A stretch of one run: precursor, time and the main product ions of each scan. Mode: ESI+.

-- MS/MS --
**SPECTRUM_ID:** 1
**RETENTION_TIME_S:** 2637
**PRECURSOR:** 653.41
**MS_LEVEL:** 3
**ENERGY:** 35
> 636.491, 37.3
> 635.388, 100.0
> 625.525, 2.7
> 619.356, 1.8
> 618.348, 11.1
> 607.314, 1.7
> 590.134, 1.6
> 523.250, 1.1
> 522.209, 8.9
> 471.339, 1.3
> 453.381, 5.3
> 435.162, 1.0
> 340.270, 1.1

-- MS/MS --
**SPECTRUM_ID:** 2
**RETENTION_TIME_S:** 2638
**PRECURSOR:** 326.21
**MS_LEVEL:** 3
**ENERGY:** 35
> 308.255, 2.4
> 229.191, 100.0
> 213.217, 4.9
> 195.051, 12.7
> 167.081, 1.1
> 131.972, 1.5
> 125.955, 5.0
> 97.918, 1.6

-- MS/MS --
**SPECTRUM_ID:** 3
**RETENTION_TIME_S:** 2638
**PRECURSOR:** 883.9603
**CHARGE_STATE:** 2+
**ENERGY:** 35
> 1524.827, 8.4
> 1523.765, 51.7
> 1467.613, 10.2
> 1410.869, 4.8
> 1323.624, 6.5
> 1305.541, 6.4
> 1304.687, 100.0
> 1287.069, 4.7
> 1208.569, 6.7
> 1207.471, 3.2
> 1071.754, 2.8
> 1061.603, 6.5
> 1060.532, 54.3
> 861.364, 3.3
> 811.045, 9.2
> 783.893, 14.9
> 734.558, 62.6
> 725.583, 3.4
> 707.546, 17.3
> 706.884, 3.4
> 696.383, 4.8
> 689.421, 4.4
> 653.562, 3.9
> 652.902, 41.3
> 559.190, 2.8
> 530.980, 4.6
> 463.282, 5.7
> 300.270, 3.0

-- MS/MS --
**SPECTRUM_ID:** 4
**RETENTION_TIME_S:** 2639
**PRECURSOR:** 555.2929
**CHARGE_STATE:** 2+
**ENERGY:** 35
> 866.646, 23.3
> 865.524, 100.0
> 718.599, 1.7
> 659.191, 1.4
> 622.508, 3.8
> 621.452, 36.9
> 546.356, 1.2
> 523.551, 1.1
> 522.474, 7.9
> 490.310, 1.5
> 489.224, 16.4
> 481.806, 10.9
> 451.363, 2.2
> 392.274, 1.9
> 245.088, 21.8

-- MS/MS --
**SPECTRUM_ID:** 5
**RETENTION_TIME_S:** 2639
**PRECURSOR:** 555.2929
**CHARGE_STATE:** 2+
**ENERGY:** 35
> 867.580, 4.1
> 866.624, 43.0
> 865.578, 100.0
> 718.530, 2.3
> 623.657, 1.4
> 622.520, 12.2
> 621.417, 36.1
> 550.484, 2.3
> 546.486, 2.2
> 532.571, 1.7
> 523.522, 3.0
> 522.517, 6.9
> 490.356, 4.0
> 489.276, 23.4
> 481.962, 13.9
> 451.410, 2.2
> 392.248, 3.5
> 246.221, 3.0
> 245.058, 24.5

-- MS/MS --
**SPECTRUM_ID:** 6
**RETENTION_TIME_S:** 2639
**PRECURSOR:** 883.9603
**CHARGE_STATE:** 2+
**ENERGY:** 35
> 1525.864, 18.5
> 1524.831, 40.2
> 1523.806, 51.7
> 1468.863, 7.5
> 1467.773, 6.9
> 1306.736, 19.8
> 1305.756, 69.7
> 1304.692, 92.4
> 1224.588, 6.6
> 1208.656, 10.9
> 1207.622, 8.5
> 1071.611, 7.6
> 1062.645, 9.9
> 1061.625, 37.3
> 1060.652, 62.8
> 811.593, 6.5
> 810.888, 5.5
> 784.191, 18.3
> 735.494, 16.3
> 734.680, 100.0
> 708.430, 10.1
> 707.416, 22.2
> 696.367, 7.7
> 689.311, 5.2
> 654.047, 7.3
> 653.162, 65.7
> 531.092, 7.7
> 463.125, 9.4

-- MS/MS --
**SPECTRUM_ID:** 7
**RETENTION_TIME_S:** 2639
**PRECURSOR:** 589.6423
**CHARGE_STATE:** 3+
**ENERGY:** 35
> 1618.032, 3.1
> 1061.552, 3.9
> 1060.689, 2.3
> 861.166, 2.1
> 811.396, 6.4
> 801.961, 2.0
> 784.131, 61.7
> 762.650, 87.2
> 753.642, 19.0
> 748.514, 2.8
> 734.678, 92.2
> 707.244, 6.7
> 706.093, 4.1
> 662.365, 2.3
> 653.072, 100.0
> 644.562, 1.9
> 604.675, 2.1
> 559.596, 2.3
> 541.182, 2.0
> 531.071, 14.2
> 523.112, 7.4
> 463.188, 14.4
> 453.872, 4.3
> 435.540, 8.7
> 357.393, 2.1
> 300.102, 8.8
> 244.209, 6.7
> 201.066, 3.4

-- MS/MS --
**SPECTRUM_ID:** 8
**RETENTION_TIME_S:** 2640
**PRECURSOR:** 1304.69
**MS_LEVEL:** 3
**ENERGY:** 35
> 1287.764, 18.0
> 1286.718, 51.1
> 1269.595, 3.5
> 1158.394, 2.8
> 1061.742, 67.0
> 1060.526, 100.0
> 1043.530, 8.1
> 1042.572, 19.6
> 1033.611, 3.9
> 1006.401, 2.5
> 963.629, 3.6
> 948.512, 5.7
> 906.496, 7.9
> 861.486, 50.6
> 843.418, 9.3
> 817.565, 16.0
> 799.099, 3.9
> 764.443, 2.9
> 746.579, 10.6
> 745.218, 3.2
> 704.470, 10.2
> 700.626, 2.4
> 696.141, 7.3
> 617.526, 30.8
> 581.275, 3.4
> 520.555, 7.3
> 502.329, 11.0
> 494.655, 3.1

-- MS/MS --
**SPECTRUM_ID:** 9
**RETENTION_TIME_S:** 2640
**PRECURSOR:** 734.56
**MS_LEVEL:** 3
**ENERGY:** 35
> 726.137, 16.8
> 725.376, 100.0
> 716.790, 23.7
> 702.516, 20.9
> 696.437, 30.9
> 678.264, 4.9
> 661.257, 6.0
> 659.382, 4.9
> 653.498, 15.8
> 652.677, 75.0
> 647.319, 52.1
> 604.625, 64.2
> 587.881, 31.2
> 562.405, 11.2
> 426.211, 29.8
> 408.294, 86.9
> 390.552, 14.3
> 338.302, 9.0
> 261.211, 6.0
> 244.271, 58.6
> 208.159, 21.7
> 202.359, 11.3

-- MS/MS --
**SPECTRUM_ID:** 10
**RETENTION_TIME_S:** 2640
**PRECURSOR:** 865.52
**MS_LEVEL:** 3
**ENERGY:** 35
> 848.719, 2.3
> 848.080, 3.9
> 837.645, 100.0
> 821.620, 1.1
> 820.452, 2.9
> 804.532, 1.2
> 718.424, 2.1
> 702.235, 2.2
> 621.519, 4.5
> 604.365, 1.2
> 593.497, 1.5
> 522.415, 1.1

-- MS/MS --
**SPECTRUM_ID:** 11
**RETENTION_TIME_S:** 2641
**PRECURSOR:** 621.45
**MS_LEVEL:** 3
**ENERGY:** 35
> 605.378, 3.4
> 604.565, 12.4
> 603.246, 1.4
> 594.582, 8.0
> 593.474, 100.0
> 577.482, 1.3
> 576.521, 3.1
> 559.356, 1.0
> 550.487, 12.4
> 549.356, 3.8
> 543.244, 1.0
> 533.690, 5.5
> 522.270, 1.3
> 508.534, 3.2
> 505.676, 1.6
> 501.555, 2.3
> 463.184, 3.8
> 412.419, 1.1
> 295.075, 1.0

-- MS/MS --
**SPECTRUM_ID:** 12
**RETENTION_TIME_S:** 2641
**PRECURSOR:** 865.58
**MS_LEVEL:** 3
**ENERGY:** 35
> 848.526, 4.4
> 847.529, 1.5
> 838.645, 3.3
> 837.548, 100.0
> 821.625, 1.9
> 820.454, 2.2
> 718.511, 1.9
> 702.535, 2.1
> 621.424, 4.0
> 550.404, 1.8
> 533.411, 1.1

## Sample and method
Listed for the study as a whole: food metagenome, blank sample
MS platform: LTQ-FT (Thermo Fisher Scientific)
Run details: organism: food metagenome; food: Lactic acid bacteria beverages
Study: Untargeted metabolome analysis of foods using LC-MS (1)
